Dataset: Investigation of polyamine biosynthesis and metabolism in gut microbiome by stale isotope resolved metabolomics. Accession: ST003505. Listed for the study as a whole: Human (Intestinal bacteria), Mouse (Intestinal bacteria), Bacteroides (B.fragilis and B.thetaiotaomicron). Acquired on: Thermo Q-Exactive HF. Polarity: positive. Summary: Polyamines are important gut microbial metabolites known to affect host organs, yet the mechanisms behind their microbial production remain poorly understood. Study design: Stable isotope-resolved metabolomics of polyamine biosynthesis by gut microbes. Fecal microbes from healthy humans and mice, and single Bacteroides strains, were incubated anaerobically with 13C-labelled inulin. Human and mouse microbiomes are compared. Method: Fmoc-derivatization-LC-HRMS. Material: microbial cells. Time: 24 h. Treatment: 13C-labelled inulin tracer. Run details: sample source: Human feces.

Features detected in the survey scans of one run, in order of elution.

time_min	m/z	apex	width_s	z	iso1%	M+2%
1.11	78.968	7.6e5	4	-	-	-
1.11	199.180	5.7e5	29	-	-	-
1.11	119.049	5.3e5	5	-	-	-
1.12	272.117	2.3e6	4	-	-	-
1.12	81.070	2.3e6	10	-	-	-
1.12	274.124	2.3e6	4	-	-	-
1.12	271.114	1.9e6	4	-	-	-
1.12	165.054	1.8e6	4	1	10	-
1.12	261.144	1.7e6	4	1	13	-
1.12	226.020	1.2e6	4	-	-	-
1.12	84.045	9.3e5	4	-	-	-
1.12	152.032	8.3e5	4	-	-	-
1.12	233.149	7.2e5	4	-	-	-
1.12	355.069	6.5e5	380	-	-	-
1.12	123.117	6.0e5	65	-	-	-
1.12	223.068	5.8e5	4	-	-	-
1.12	195.076	5.6e5	5	-	-	-
1.12	183.076	5.1e5	5	-	-	-
1.13	168.014	2.3e6	4	1	14	11
1.13	290.085	1.7e6	5	-	-	-
1.13	87.044	1.6e6	4	-	-	-
1.13	150.988	1.4e6	4	1	12	-
1.13	214.059	1.4e6	4	-	-	-
1.13	152.056	1.1e6	5	-	-	-
1.13	275.127	1.0e6	4	-	-	-
1.13	219.133	9.6e5	5	-	-	-
1.13	201.087	6.0e5	4	-	-	-
1.13	190.071	5.6e5	5	-	-	-
1.13	79.055	2.0e6	13	-	-	-
1.13	92.017	1.2e6	4	-	-	-
1.13	212.053	1.2e6	5	1	23	-
1.13	234.133	8.8e5	4	-	-	-
1.13	186.185	8.7e5	5	1	14	-
1.13	221.095	6.9e5	5	-	-	-
1.13	183.610	6.1e5	5	-	-	-
1.13	237.120	5.3e5	4	-	-	-
1.13	246.206	5.2e5	4	-	-	-
1.13	207.074	5.1e5	4	-	-	-
1.13	271.053	5.0e5	5	-	-	-
1.14	185.092	2.5e6	4	-	-	-
